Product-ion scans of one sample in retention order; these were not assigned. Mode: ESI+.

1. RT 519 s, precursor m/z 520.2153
176.068 13
183.063 4
258.075 5
267.120 30
276.084 72
520.216 100

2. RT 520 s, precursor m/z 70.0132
56.966 100
57.936 4
58.505 49
67.511 69

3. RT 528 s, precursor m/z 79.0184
51.024 4
53.003 7
53.039 22
56.966 65
57.935 5
58.505 29
61.011 24
62.019 6
63.998 82
67.511 44
74.938 5
76.516 18
77.039 5
79.022 100

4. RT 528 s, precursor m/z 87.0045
53.003 6
69.071 100
72.938 38
87.005 16

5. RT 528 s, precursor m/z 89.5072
55.935 11
60.958 7
68.953 4
71.930 31
72.081 8
72.938 75
74.998 8
77.999 42
87.004 100

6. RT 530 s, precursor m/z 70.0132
56.966 100
58.505 43
67.511 66

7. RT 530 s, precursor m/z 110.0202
67.055 4
68.058 8
68.943 4
77.999 33
87.005 100
96.010 7

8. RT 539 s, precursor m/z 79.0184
51.024 4
53.003 6
53.039 34
56.966 76
57.935 4
58.505 41
61.011 29
62.019 8
62.991 5
63.998 82
67.511 42
74.938 4
76.516 18
77.039 7
79.022 100

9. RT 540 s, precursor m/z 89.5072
55.935 9
60.958 11
68.953 9
71.930 28
72.081 5
72.938 75
75.945 8
77.999 34
87.005 100

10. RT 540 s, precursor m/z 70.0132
56.966 100
58.505 43
67.511 64

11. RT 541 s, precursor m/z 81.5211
53.039 24
56.966 50
65.039 5
79.055 100

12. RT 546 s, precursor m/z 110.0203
67.055 7
68.058 14
72.938 4
77.999 39
82.074 7
87.005 100
90.948 4
96.010 9

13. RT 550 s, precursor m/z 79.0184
51.024 4
53.003 4
53.039 29
56.966 60
57.936 4
58.505 27
61.011 22
62.019 6
63.998 79
67.511 43
74.938 4
76.516 15
77.039 6
79.022 100

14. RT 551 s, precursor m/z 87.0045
53.003 7
56.965 5
69.071 100
72.938 46
87.005 16

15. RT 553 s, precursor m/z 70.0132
56.966 100
58.505 43
67.511 62

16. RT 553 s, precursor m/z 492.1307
182.049 66
194.049 44
250.112 100
492.131 4

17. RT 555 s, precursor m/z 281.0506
73.047 12
120.081 11
139.159 9
154.941 11
232.952 11
244.889 9
250.964 26
265.019 15
266.997 14
281.051 100

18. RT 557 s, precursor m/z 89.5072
55.935 10
60.958 4
71.930 31
72.938 75
74.998 8
77.999 35
87.005 100

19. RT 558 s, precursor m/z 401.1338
81.034 4
97.029 4
109.029 4
120.045 100
146.024 40
186.055 13
200.071 6
210.055 10
228.065 75

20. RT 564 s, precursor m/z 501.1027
92.030 4
118.066 4
120.045 100
120.966 15
184.075 9
244.097 10
284.089 12
286.067 7
382.065 5
403.128 6

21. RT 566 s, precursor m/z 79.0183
51.024 5
53.003 7
53.039 38
56.966 79
58.505 33
61.011 22
62.019 5
63.998 83
67.511 48
74.938 3
76.516 13
77.039 7
79.022 100

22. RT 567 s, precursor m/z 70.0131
56.966 100
58.505 58
67.511 75

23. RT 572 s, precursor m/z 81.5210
53.003 4
53.039 28
56.966 74
65.039 4
66.047 5
79.055 100

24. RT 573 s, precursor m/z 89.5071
55.935 12
68.953 4
71.930 26
72.938 66
74.998 8
77.999 37
87.005 100

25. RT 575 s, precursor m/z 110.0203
67.055 7
68.058 12
77.999 26
82.066 5
82.074 6
87.005 100
96.010 5

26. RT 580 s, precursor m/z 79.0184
51.024 6
53.003 6
53.039 29
56.966 70
57.936 4
58.505 24
61.011 18
62.019 6
63.998 81
67.511 38
74.938 4
76.516 15
77.039 8
79.022 100

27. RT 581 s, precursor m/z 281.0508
66.987 11
163.819 12
265.020 21
267.000 19
275.029 12
281.050 100

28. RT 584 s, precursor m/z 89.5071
55.935 10
60.958 7
68.953 5
71.930 24
72.938 67
74.998 10
77.999 36
87.005 100

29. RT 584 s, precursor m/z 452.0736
105.034 100
106.029 91
124.039 63
184.074 5
330.036 14

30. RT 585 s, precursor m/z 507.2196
172.065 3
184.074 4
218.054 19
329.135 20
330.145 6
338.096 3
344.159 31
345.167 64
478.654 3
507.220 100

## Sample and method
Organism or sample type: Caenorhabditis elegans
Instrument: Q Exactive HF
Sample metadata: method: MS2 acquisition: top5; genotype: wild type (N2); material: worm body (endo-metabolome)
Study: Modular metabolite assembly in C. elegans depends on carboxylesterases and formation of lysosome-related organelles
